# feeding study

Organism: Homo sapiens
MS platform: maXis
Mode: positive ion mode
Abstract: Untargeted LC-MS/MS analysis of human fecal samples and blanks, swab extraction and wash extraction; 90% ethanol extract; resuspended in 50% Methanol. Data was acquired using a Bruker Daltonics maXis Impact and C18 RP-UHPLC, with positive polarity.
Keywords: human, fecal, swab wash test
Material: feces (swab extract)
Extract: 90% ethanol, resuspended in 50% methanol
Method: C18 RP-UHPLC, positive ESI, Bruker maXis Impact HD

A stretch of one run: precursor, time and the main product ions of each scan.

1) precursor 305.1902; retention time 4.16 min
**vs above 70% of base peak** 180.1047
**m 10-30%** 124.0778, 138.0934, 166.0884, 245.1683, 181.1075
**w below 10%** 108.0822, 121.0896, 120.0824, 162.0941

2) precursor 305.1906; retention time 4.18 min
**vs above 70% of base peak** 180.1046
**m 10-30%** 124.0776, 138.0930, 245.1678, 166.0889
**w below 10%** 108.0823, 181.1077, 120.0826, 95.0868, 121.0898

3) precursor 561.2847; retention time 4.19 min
**vs above 70% of base peak** 259.1245, 383.2022
**s 30-70%** 206.0841, 329.1539
**m 10-30%** 260.1299, 249.1275, 384.2047, 180.1035, 226.0568, 281.0995

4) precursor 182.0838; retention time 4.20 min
**vs above 70% of base peak** 136.0780
**m 10-30%** 120.0822, 123.0826, 91.0552, 121.0897, 93.0713
**w below 10%** 81.0703, 79.0553, 164.0707, 137.0798

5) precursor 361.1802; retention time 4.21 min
**vs above 70% of base peak** 361.1789, 204.0665
**s 30-70%** 180.1053
**m 10-30%** 196.1000, 148.0772, 94.0431, 125.0055, 279.1050, 309.1284, 124.0770

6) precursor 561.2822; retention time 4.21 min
**vs above 70% of base peak** 259.1249, 383.2032, 206.0839
**s 30-70%** 329.1546, 180.1044, 281.1002
**m 10-30%** 260.1311, 226.0574, 301.1593, 249.1268

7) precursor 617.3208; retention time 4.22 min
**vs above 70% of base peak** 315.1526
**s 30-70%** 180.1048, 176.0513, 540.0134
**m 10-30%** 270.0950, 303.1753, 316.1566, 124.0771, 224.1007, 477.9933

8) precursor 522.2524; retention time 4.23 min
**vs above 70% of base peak** 379.1557
**s 30-70%** 361.1449, 180.1050, 126.0934
**m 10-30%** 233.0962, 311.1282, 380.1594, 292.1095, 309.1138, 293.1173

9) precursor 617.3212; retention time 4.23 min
**vs above 70% of base peak** 315.1535
**s 30-70%** 180.1047, 176.0510, 540.0135
**m 10-30%** 270.0952, 303.1749, 316.1556, 224.1008, 477.9975, 124.0774

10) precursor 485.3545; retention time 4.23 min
**vs above 70% of base peak** 180.1043
**m 10-30%** 164.0734, 269.1944, 251.1815, 182.0832, 395.3004, 377.2910, 344.1704, 347.1551, 138.0926

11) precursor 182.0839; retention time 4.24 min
**vs above 70% of base peak** 136.0779
**s 30-70%** 120.0826
**m 10-30%** 121.0885, 91.0558, 123.0803, 93.0710, 164.0729
**w below 10%** 137.0806, 108.0821, 138.0931

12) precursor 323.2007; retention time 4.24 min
**vs above 70% of base peak** 180.1042, 108.0825
**s 30-70%** 168.1031, 124.0777
**m 10-30%** 138.0928, 233.1682, 245.1708, 83.0877, 123.0827, 156.1037

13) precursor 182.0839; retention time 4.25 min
**vs above 70% of base peak** 136.0778
**s 30-70%** 123.0823, 120.0814
**m 10-30%** 121.0919, 91.0562, 137.0834, 93.0728, 105.0452, 139.0076, 95.0515

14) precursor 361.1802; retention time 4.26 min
**vs above 70% of base peak** 361.1762, 180.1049, 204.0657
**s 30-70%** 148.0766, 166.0906
**m 10-30%** 196.1013, 256.2335, 125.0067, 83.0866, 94.0422

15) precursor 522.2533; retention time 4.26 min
**vs above 70% of base peak** 379.1557
**s 30-70%** 180.1047, 361.1448
**m 10-30%** 126.0935, 233.0953, 311.1279, 309.1128, 292.1084, 486.2314, 380.1596

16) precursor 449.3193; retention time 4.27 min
**vs above 70% of base peak** 180.1046
**m 10-30%** 145.1361, 308.1175, 126.0929, 290.1051, 181.1078
**w below 10%** 164.0730, 166.0893, 262.1107, 216.1049

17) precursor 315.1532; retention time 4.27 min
**vs above 70% of base peak** 148.0779
**s 30-70%** 166.0890, 194.0837
**m 10-30%** 125.0073, 176.0524, 130.0585, 244.1004, 134.0620, 126.0943, 176.0704

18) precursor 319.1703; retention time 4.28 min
**vs above 70% of base peak** 148.0780
**s 30-70%** 166.0890, 194.0844
**m 10-30%** 134.0622, 176.0732, 149.0826
**w below 10%** 135.0688, 106.0670, 167.0924, 195.0873

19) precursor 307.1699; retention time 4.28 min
**vs above 70% of base peak** 122.0618, 180.1051, 138.0933
**s 30-70%** 150.0568, 230.1205, 244.1378, 164.0734, 202.1265, 108.0454, 174.0942

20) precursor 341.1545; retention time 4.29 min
**vs above 70% of base peak** 217.0748
**s 30-70%** 164.0736, 341.1536
**m 10-30%** 180.1048, 136.0774, 123.0455, 126.0931, 166.0898, 202.0869, 151.0784

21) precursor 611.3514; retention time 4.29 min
**vs above 70% of base peak** 611.3494
**s 30-70%** 345.1865, 470.2735, 486.2675
**m 10-30%** 609.3378, 344.1779, 487.2684, 484.2549, 471.2769, 180.1050

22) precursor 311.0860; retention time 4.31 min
**vs above 70% of base peak** 156.0794
**s 30-70%** 156.0138, 108.0461
**m 10-30%** 92.0511, 311.0863, 245.1076, 154.0638
**w below 10%** 218.0266, 173.0614, 157.0822

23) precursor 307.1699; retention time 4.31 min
**vs above 70% of base peak** 156.0792
**s 30-70%** 108.0463, 122.0619, 156.0140, 138.0935, 150.0569
**m 10-30%** 180.1047, 230.1211, 164.0730, 160.0784

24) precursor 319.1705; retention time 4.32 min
**vs above 70% of base peak** 148.0782
**s 30-70%** 166.0887, 194.0839
**m 10-30%** 134.0622, 176.0739, 149.0831
**w below 10%** 135.0697, 124.0785, 136.0774, 167.0926

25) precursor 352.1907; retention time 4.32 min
**vs above 70% of base peak** 180.1049
**s 30-70%** 309.1281
**m 10-30%** 146.0621, 124.0773, 125.0076, 181.1077
**w below 10%** 187.0891, 138.0939, 120.0829, 310.1314

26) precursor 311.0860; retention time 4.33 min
**vs above 70% of base peak** 156.0794
**s 30-70%** 108.0462, 156.0139
**m 10-30%** 92.0511, 311.0864, 154.0637, 245.1071
**w below 10%** 173.0611, 218.0267, 155.0709

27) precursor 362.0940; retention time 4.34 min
**vs above 70% of base peak** 265.1096
**s 30-70%** 362.0948, 207.0654
**m 10-30%** 127.0408, 180.1048, 113.0603, 266.1121, 148.0766, 185.0836, 270.2009

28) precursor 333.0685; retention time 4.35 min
**vs above 70% of base peak** 257.1328
**s 30-70%** 285.1279, 229.1384
**m 10-30%** 243.1169, 180.1053, 207.1165, 215.1204, 241.1046, 303.1415
**w below 10%** 258.1339

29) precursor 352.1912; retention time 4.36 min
**vs above 70% of base peak** 180.1049
**m 10-30%** 309.1289, 146.0624, 124.0778, 125.0082, 181.1084
**w below 10%** 138.0938, 187.0897, 165.1055, 131.0656

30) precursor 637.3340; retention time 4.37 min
**vs above 70% of base peak** 344.1788
**s 30-70%** 343.1726, 637.3341
**m 10-30%** 633.8499, 634.3505, 469.2642, 345.1834, 512.2488, 180.1054
**w below 10%** 213.1268

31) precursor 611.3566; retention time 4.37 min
**vs above 70% of base peak** 611.3516, 468.2569
**s 30-70%** 486.2691, 593.3412, 343.1715, 180.1052, 470.2724, 345.1854
**m 10-30%** 469.2586, 344.1794

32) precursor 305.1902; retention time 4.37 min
**vs above 70% of base peak** 180.1049
**s 30-70%** 261.0463
**m 10-30%** 263.0442, 138.0939, 167.0038, 124.0783, 257.1313, 229.1371, 181.1073
**w below 10%** 243.1170

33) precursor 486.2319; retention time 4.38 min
**vs above 70% of base peak** 345.1505, 349.1454
**s 30-70%** 168.0683, 138.0935, 182.0839
**m 10-30%** 289.1236, 180.1051, 346.1522, 350.1488, 304.1239

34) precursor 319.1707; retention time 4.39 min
**vs above 70% of base peak** 148.0782
**s 30-70%** 166.0892, 194.0846
**m 10-30%** 134.0621, 176.0737, 149.0833
**w below 10%** 135.0694, 106.0669, 124.0777, 132.0827

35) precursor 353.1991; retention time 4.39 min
**vs above 70% of base peak** 180.1051
**m 10-30%** 146.0624, 125.0077
**w below 10%** 181.1084, 138.0939, 187.0898, 262.1050, 309.1291, 132.0469, 120.0825

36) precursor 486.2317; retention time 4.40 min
**vs above 70% of base peak** 345.1511
**s 30-70%** 349.1456, 168.0688, 138.0935, 182.0846
**m 10-30%** 346.1543, 289.1229, 180.1051, 350.1496, 286.1144

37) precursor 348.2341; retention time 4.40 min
**vs above 70% of base peak** 168.1049, 150.0945
**s 30-70%** 86.0988, 126.0937, 108.0831, 180.1041, 83.0875
**m 10-30%** 278.1901, 166.0898, 124.0776

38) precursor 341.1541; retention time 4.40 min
**vs above 70% of base peak** 217.0745
**s 30-70%** 341.1547
**m 10-30%** 196.1000, 180.1053, 209.0813, 126.0930, 112.0775, 127.0411, 137.0627, 131.0915

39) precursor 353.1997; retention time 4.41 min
**vs above 70% of base peak** 180.1051
**m 10-30%** 146.0625, 125.0080
**w below 10%** 181.1081, 138.0935, 187.0907, 132.0472, 262.1061, 131.0666, 120.0832

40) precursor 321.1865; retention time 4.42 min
**vs above 70% of base peak** 150.0940, 168.1049
**s 30-70%** 108.0827, 136.0780, 178.0896
**m 10-30%** 126.0935, 196.1003, 83.0870, 275.1799, 233.1693

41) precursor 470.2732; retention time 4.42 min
**vs above 70% of base peak** 345.1868
**s 30-70%** 344.1790, 470.2730
**m 10-30%** 346.1893, 166.0893, 180.1054, 285.1654
**w below 10%** 343.1724, 301.1613, 126.0934

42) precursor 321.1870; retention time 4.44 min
**vs above 70% of base peak** 150.0941, 108.0828, 136.0783, 168.1051
**s 30-70%** 178.0895, 126.0937
**m 10-30%** 196.1004, 83.0873
**w below 10%** 233.1694, 151.0969

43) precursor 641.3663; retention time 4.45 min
**vs above 70% of base peak** 321.1868, 303.1760
**s 30-70%** 168.1050, 275.1810, 178.0896, 196.1004
**m 10-30%** 293.1915, 150.0940, 322.1906, 304.1799

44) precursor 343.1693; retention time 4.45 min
**vs above 70% of base peak** 343.1690
**m 10-30%** 315.1723
**w below 10%** 150.0929, 123.0455, 217.0740, 280.1739, 126.0934, 83.0882, 119.0873, 298.1785

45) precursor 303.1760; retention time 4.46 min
**vs above 70% of base peak** 180.1051
**m 10-30%** 150.0939, 136.0786, 138.0934
**w below 10%** 120.0825, 121.0913, 124.0785, 181.1061, 83.0869, 126.0930

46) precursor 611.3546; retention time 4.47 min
**vs above 70% of base peak** 468.2582
**s 30-70%** 593.3440, 344.1793, 469.2613
**m 10-30%** 594.3474, 466.2427, 343.1722, 467.2486, 301.1612
**w below 10%** 345.1827

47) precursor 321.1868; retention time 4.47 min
**vs above 70% of base peak** 150.0940, 108.0827, 136.0781
**s 30-70%** 168.1053, 178.0895, 126.0938
**m 10-30%** 196.1002, 83.0868, 148.0779, 233.1682

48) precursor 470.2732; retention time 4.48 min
**vs above 70% of base peak** 345.1873
**s 30-70%** 470.2732
**m 10-30%** 346.1884, 344.1786, 180.1054, 166.0895
**w below 10%** 301.1596, 285.1642, 126.0936, 286.1629

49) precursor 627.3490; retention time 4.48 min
**vs above 70% of base peak** 180.1049
**s 30-70%** 500.2506, 627.3515, 377.1783, 499.2987, 484.2498, 503.2480
**m 10-30%** 303.1765, 213.1276, 466.2404

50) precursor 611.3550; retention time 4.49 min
**vs above 70% of base peak** 468.2580
**s 30-70%** 593.3442, 344.1792, 469.2618
**m 10-30%** 594.3468, 343.1719, 301.1606, 345.1829
**w below 10%** 466.2429, 329.1562

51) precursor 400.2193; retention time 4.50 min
**vs above 70% of base peak** 400.2196
**m 10-30%** 338.1820
**w below 10%** 356.1933, 310.1844, 227.0967, 180.1051, 339.1886, 126.0937, 357.1933, 125.0082

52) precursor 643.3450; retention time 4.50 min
**vs above 70% of base peak** 500.2486, 377.1772, 484.2538
**s 30-70%** 502.2619, 501.2480, 196.1009, 470.2369, 213.1274, 466.2431, 182.0848

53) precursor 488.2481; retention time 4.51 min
**vs above 70% of base peak** 345.1511
**m 10-30%** 346.1537, 287.1441, 180.1050
**w below 10%** 301.1599, 182.0858, 245.1330, 410.2157, 138.0938, 126.0929

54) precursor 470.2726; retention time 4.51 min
**vs above 70% of base peak** 345.1873
**s 30-70%** 470.2730
**m 10-30%** 180.1052, 344.1800, 346.1877, 285.1673, 300.1880, 166.0895, 126.0930
**w below 10%** 307.1114

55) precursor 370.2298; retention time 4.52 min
**vs above 70% of base peak** 168.1046, 150.0938, 126.0941
**s 30-70%** 108.0828, 180.1056, 83.0873, 86.0982
**m 10-30%** 343.1753, 275.1796, 166.0885

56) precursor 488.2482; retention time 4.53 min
**vs above 70% of base peak** 345.1506
**m 10-30%** 346.1531, 180.1052, 287.1463
**w below 10%** 301.1598, 273.1286, 182.0856, 327.1407, 285.1299, 410.2132

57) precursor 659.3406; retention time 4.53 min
**vs above 70% of base peak** 433.2048, 518.2570
**s 30-70%** 411.1845, 534.2529, 447.1833, 294.1035, 500.2467, 429.1748, 536.2678, 303.1396

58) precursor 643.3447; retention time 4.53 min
**vs above 70% of base peak** 502.2634, 377.1783
**s 30-70%** 484.2530, 466.2416
**m 10-30%** 500.2473, 378.1799, 591.3278, 503.2652, 196.1005, 609.3389

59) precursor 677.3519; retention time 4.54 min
**vs above 70% of base peak** 416.2256, 324.1135, 431.1884
**s 30-70%** 342.1249, 180.1047, 552.2637, 534.2518, 541.3109, 516.2441, 321.1486

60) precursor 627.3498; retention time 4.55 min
**vs above 70% of base peak** 377.1786
**s 30-70%** 502.2635
**m 10-30%** 608.3555, 180.1054, 466.2421, 484.2537, 378.1813, 503.2645, 609.3536, 467.2389

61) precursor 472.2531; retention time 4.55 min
**vs above 70% of base peak** 180.1054
**m 10-30%** 345.1511, 303.1753, 347.1662, 345.1865, 181.1086
**w below 10%** 168.0679, 346.1552, 470.2705, 124.0782

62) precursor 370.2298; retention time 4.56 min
**vs above 70% of base peak** 126.0938
**s 30-70%** 150.0933, 168.1045, 180.1057, 83.0871, 108.0831
**m 10-30%** 343.1724, 308.7020, 338.7114, 84.0817

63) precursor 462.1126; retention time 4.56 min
**vs above 70% of base peak** 140.0342, 180.1048, 185.0849
**s 30-70%** 113.0618, 265.1090, 127.0411, 283.1190, 334.1363
**m 10-30%** 99.0455, 207.0654

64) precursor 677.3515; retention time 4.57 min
**vs above 70% of base peak** 324.1152, 416.2274, 541.3128
**s 30-70%** 516.2435, 431.1891, 534.2563, 417.2280, 126.0934, 474.2328, 343.1724

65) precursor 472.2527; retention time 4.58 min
**vs above 70% of base peak** 180.1053
**m 10-30%** 347.1668, 303.1762, 181.1087
**w below 10%** 168.0684, 345.1518, 348.1708, 124.0779, 345.1833, 304.1788

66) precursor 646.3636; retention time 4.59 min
**vs above 70% of base peak** 377.1782, 502.2633
**s 30-70%** 484.2544
**m 10-30%** 196.1009, 466.2427, 503.2673, 378.1807, 500.2482, 436.1320, 182.0844

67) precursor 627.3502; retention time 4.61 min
**vs above 70% of base peak** 468.2581, 593.3441
**s 30-70%** 377.1785, 344.1797, 469.2626
**m 10-30%** 594.3467, 502.2643, 180.1053, 503.2531, 301.1610

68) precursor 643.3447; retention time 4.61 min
**vs above 70% of base peak** 502.2645, 377.1786
**s 30-70%** 472.2525, 484.2538, 196.1012
**m 10-30%** 501.2338, 346.1574, 466.2415, 500.2504, 503.2686

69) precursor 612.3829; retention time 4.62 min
**vs above 70% of base peak** 180.1054
**m 10-30%** 181.1069, 308.2032
**w below 10%** 468.2589, 593.3440, 305.1926, 303.1765, 365.1541, 344.1780, 306.1882

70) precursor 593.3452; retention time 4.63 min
**vs above 70% of base peak** 343.1730, 344.1796
**m 10-30%** 593.3455, 345.1833, 468.2590, 469.2657
**w below 10%** 591.3295, 466.2438, 467.2501, 470.2701

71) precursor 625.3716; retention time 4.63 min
**vs above 70% of base peak** 622.0416, 468.2593, 593.3456
**s 30-70%** 344.1802, 594.3493
**m 10-30%** 469.2629, 623.0451, 466.2436, 343.1732, 301.1616

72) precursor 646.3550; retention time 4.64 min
**vs above 70% of base peak** 503.2501
**s 30-70%** 502.2653, 485.2409, 377.1801, 360.1536, 378.1650, 504.2559, 467.2308
**m 10-30%** 628.3381, 484.2542

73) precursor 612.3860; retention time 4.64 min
**vs above 70% of base peak** 180.1058
**m 10-30%** 365.1550, 468.2596, 303.1779, 308.2039, 181.1055, 593.3458, 490.2409, 491.2460, 366.1622

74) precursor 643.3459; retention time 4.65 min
**vs above 70% of base peak** 503.2520, 502.2649
**s 30-70%** 466.2436, 377.1785, 485.2405, 484.2559, 467.2308, 591.3301, 360.1524, 378.1654

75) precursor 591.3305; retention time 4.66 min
**vs above 70% of base peak** 470.2756
**s 30-70%** 345.1882, 344.1804, 343.1732
**m 10-30%** 471.2787, 469.2663
**w below 10%** 468.2596, 346.1912, 166.0900, 591.3301

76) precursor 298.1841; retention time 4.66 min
**vs above 70% of base peak** 285.1665
**s 30-70%** 166.0897, 126.0942, 124.0785, 83.0879, 225.1434
**m 10-30%** 211.1276, 180.1049, 212.1343, 271.1495

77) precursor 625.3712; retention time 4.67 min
**vs above 70% of base peak** 622.0430
**m 10-30%** 623.0456, 468.2593, 540.0185, 593.3458, 502.2651, 377.1790
**w below 10%** 466.2448, 344.1817, 484.2563

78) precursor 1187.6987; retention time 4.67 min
**vs above 70% of base peak** 595.3618
**s 30-70%** 596.3650
**m 10-30%** 593.3466
**w below 10%** 594.3498, 591.3303, 597.3679, 470.2750, 592.3340

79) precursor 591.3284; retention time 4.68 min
**vs above 70% of base peak** 470.2742
**s 30-70%** 345.1877, 344.1794
**m 10-30%** 343.1722, 471.2775
**w below 10%** 469.2657, 346.1906, 468.2585, 166.0895, 591.3295

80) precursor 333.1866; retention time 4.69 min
**vs above 70% of base peak** 257.1693, 245.1334
**s 30-70%** 243.1533, 302.1681
**m 10-30%** 301.1600, 260.1570, 227.1221, 241.1394, 287.1445, 213.1067

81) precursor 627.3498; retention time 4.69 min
**vs above 70% of base peak** 377.1790, 502.2643
**s 30-70%** 466.2425, 484.2530, 468.2587, 503.2604, 180.1053, 301.1617
**m 10-30%** 303.1778, 467.2387

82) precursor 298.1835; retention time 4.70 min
**vs above 70% of base peak** 285.1661
**s 30-70%** 166.0899, 83.0873, 124.0780, 126.0936, 271.1515, 225.1432, 180.1056
**m 10-30%** 272.1584, 211.1281

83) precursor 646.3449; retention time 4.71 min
**vs above 70% of base peak** 503.2471
**s 30-70%** 485.2359, 360.1505, 467.2276, 466.2407, 502.2632, 504.2512, 378.1616
**m 10-30%** 628.3314, 377.1761

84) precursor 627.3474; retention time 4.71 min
**vs above 70% of base peak** 377.1775, 502.2630, 503.2484
**s 30-70%** 468.2546, 593.3425, 466.2407, 301.1597, 485.2378, 180.1050, 484.2514

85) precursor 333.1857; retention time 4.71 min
**vs above 70% of base peak** 257.1683, 245.1326
**s 30-70%** 243.1522, 302.1661, 301.1616
**m 10-30%** 260.1561, 228.1294, 227.1211, 120.0820, 217.1366

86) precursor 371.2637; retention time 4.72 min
**vs above 70% of base peak** 353.2548
**s 30-70%** 145.1029, 197.1355, 159.1192, 252.1913, 133.1032, 157.1032, 185.1374, 183.1199, 225.1681

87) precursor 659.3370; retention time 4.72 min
**vs above 70% of base peak** 303.1754
**s 30-70%** 180.1043
**m 10-30%** 534.2520, 411.1818, 304.1794, 433.2031, 518.2573, 516.2429, 393.1720, 449.1974

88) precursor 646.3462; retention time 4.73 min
**vs above 70% of base peak** 503.2471, 466.2390, 395.1874, 502.2613
**s 30-70%** 484.2498, 485.2372, 303.1748, 591.3273, 377.1758, 360.1504

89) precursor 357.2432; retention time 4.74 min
**vs above 70% of base peak** 84.0820, 130.0879
**s 30-70%** 293.2250, 275.2149
**m 10-30%** 129.1045, 147.1179, 248.2036, 321.2216
**w below 10%** 146.0626, 258.1895

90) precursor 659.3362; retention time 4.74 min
**vs above 70% of base peak** 303.1741
**s 30-70%** 534.2502, 180.1042
**m 10-30%** 411.1802, 433.2037, 518.2540, 536.2658, 516.2388, 449.1965, 431.1894

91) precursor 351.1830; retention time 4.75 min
**vs above 70% of base peak** 301.1603, 150.0934
**s 30-70%** 291.1736, 351.1810, 349.2562, 302.1646
**m 10-30%** 273.1628, 349.1943, 166.0895, 125.0065

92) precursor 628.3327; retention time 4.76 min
**vs above 70% of base peak** 303.1739
**s 30-70%** 503.2443, 468.2530, 180.1032
**m 10-30%** 301.1591, 593.3394, 485.2337, 360.1485, 344.1759, 166.0874

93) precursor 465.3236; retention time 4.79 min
**vs above 70% of base peak** 345.1474
**s 30-70%** 285.1866, 393.2809
**m 10-30%** 325.2191, 180.1036, 267.1761, 375.2699, 411.2912, 269.1912, 299.1416

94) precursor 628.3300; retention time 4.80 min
**vs above 70% of base peak** 303.1725
**m 10-30%** 304.1755, 180.1036
**w below 10%** 166.0870, 503.2416, 484.2474, 485.2336, 301.1555, 466.2365, 468.2490

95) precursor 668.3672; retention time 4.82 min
**vs above 70% of base peak** 668.3678
**m 10-30%** 275.1770, 624.3773
**w below 10%** 150.0926, 666.3513, 293.1878, 525.2749, 276.1814, 625.3818, 376.1878

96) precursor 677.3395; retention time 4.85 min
**vs above 70% of base peak** 386.2441
**s 30-70%** 324.1084
**m 10-30%** 126.0914, 595.3499, 387.2466, 470.2647, 617.3199, 516.2344, 534.2448, 677.3367

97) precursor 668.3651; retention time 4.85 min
**vs above 70% of base peak** 668.3663
**s 30-70%** 275.1745
**m 10-30%** 665.3171, 666.3352, 624.3741, 180.1019, 293.1865
**w below 10%** 150.0912, 595.3514, 525.2676

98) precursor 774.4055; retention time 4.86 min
**vs above 70% of base peak** 774.4071
**s 30-70%** 344.1738, 469.2578
**m 10-30%** 343.1661, 470.2642, 345.1779, 275.1757, 595.3485, 180.1025
**w below 10%** 772.3924

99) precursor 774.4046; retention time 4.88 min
**vs above 70% of base peak** 774.4013, 344.1711
**s 30-70%** 343.1632, 772.3877
**m 10-30%** 469.2551, 180.1021, 470.2616, 345.1754, 275.1759, 303.1685

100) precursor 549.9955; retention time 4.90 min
**vs above 70% of base peak** 133.0849, 89.0596
**s 30-70%** 180.1010, 547.3554, 547.3141, 298.1661, 422.2377, 123.0408
**m 10-30%** 177.1115, 297.1570

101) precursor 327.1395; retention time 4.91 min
**vs above 70% of base peak** 125.0043
**s 30-70%** 95.0486
**m 10-30%** 121.0620, 145.1003, 170.0627, 127.0210, 173.1313, 147.1173, 105.0704, 159.1159

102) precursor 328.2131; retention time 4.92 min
**vs above 70% of base peak** 125.0043
**m 10-30%** 95.0485, 147.1157, 212.1986, 170.0615, 145.1000, 133.1009, 121.1002, 159.1165, 157.0985

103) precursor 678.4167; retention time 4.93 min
**vs above 70% of base peak** 386.2402
**m 10-30%** 387.2437, 324.1052, 595.3431, 470.2599, 261.1576
**w below 10%** 384.2241, 516.2277, 345.1782, 596.3455

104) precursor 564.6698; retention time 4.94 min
**vs above 70% of base peak** 180.1007
**s 30-70%** 133.0849, 562.3368, 561.3359, 89.0596, 124.0772, 206.0784
**m 10-30%** 177.1109, 422.2418, 303.1669

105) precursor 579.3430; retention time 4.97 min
**vs above 70% of base peak** 180.0992, 577.3283
**s 30-70%** 579.3408, 89.0584
**m 10-30%** 123.0405, 126.0898, 133.0845, 124.0741, 298.1619, 181.0835

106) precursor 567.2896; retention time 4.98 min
**vs above 70% of base peak** 567.2889
**m 10-30%** 469.3236
**w below 10%** 333.2013, 565.3604, 180.0998, 487.3368, 189.1603, 175.1451, 315.1208, 187.1446

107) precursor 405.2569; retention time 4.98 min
**vs above 70% of base peak** 323.2316
**s 30-70%** 145.0996, 351.2247, 341.2423, 199.1453, 197.1285, 369.2359, 227.1395, 339.2236, 213.1607

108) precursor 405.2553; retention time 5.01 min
**vs above 70% of base peak** 323.2295, 369.2340, 351.2245, 145.0983
**s 30-70%** 341.2404, 197.1272, 159.1131, 199.1435, 171.1125, 147.1136

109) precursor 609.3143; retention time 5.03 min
**vs above 70% of base peak** 180.0979
**m 10-30%** 303.1640, 181.1014
**w below 10%** 484.2333, 182.0772, 124.0729, 304.1670, 287.1337, 164.0668, 317.1429

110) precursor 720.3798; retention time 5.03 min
**vs above 70% of base peak** 720.3806
**s 30-70%** 676.3925, 677.3932
**m 10-30%** 180.0974, 551.3126, 595.3021
**w below 10%** 343.1557, 678.3924, 577.2919, 593.3229

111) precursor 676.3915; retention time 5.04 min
**vs above 70% of base peak** 676.3931
**s 30-70%** 324.1015, 674.6931
**m 10-30%** 516.2222, 534.2339, 503.2271, 409.1512, 617.3043, 126.0896, 551.3131

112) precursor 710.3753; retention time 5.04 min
**vs above 70% of base peak** 710.3752
**s 30-70%** 585.2944
**m 10-30%** 708.3629, 586.2974
**w below 10%** 293.1224, 460.2132, 180.0980, 459.2064, 584.2847, 587.2993

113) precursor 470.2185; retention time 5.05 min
**vs above 70% of base peak** 301.1484
**s 30-70%** 269.1836
**m 10-30%** 345.1731, 180.0979, 302.1513, 251.1730, 344.1675, 181.0790, 145.0975, 209.0736

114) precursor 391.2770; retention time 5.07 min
**vs above 70% of base peak** 355.2570, 247.1659
**s 30-70%** 145.0985, 199.1453
**m 10-30%** 159.1136, 211.1458, 229.1544, 245.1507, 185.1289, 371.2499

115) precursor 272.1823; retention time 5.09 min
**vs above 70% of base peak** 236.1614
**s 30-70%** 147.1154, 133.0997, 105.0679, 151.1100
**m 10-30%** 123.0780, 208.1660, 91.0523, 119.0840, 193.1208

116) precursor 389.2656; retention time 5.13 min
**vs above 70% of base peak** 355.2610
**s 30-70%** 147.1146, 159.1169
**m 10-30%** 201.0474, 145.1009, 371.2554, 133.0992, 211.1465, 161.1320, 180.1016

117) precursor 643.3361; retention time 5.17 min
**vs above 70% of base peak** 180.1027
**s 30-70%** 308.1145, 429.1677
**m 10-30%** 181.1023, 303.1722, 431.1812, 301.1569, 400.2246, 516.2353
**w below 10%** 398.2120

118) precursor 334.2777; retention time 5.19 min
**vs above 70% of base peak** 242.2140, 334.2773, 91.0554
**m 10-30%** 243.2182
**w below 10%** 92.0592
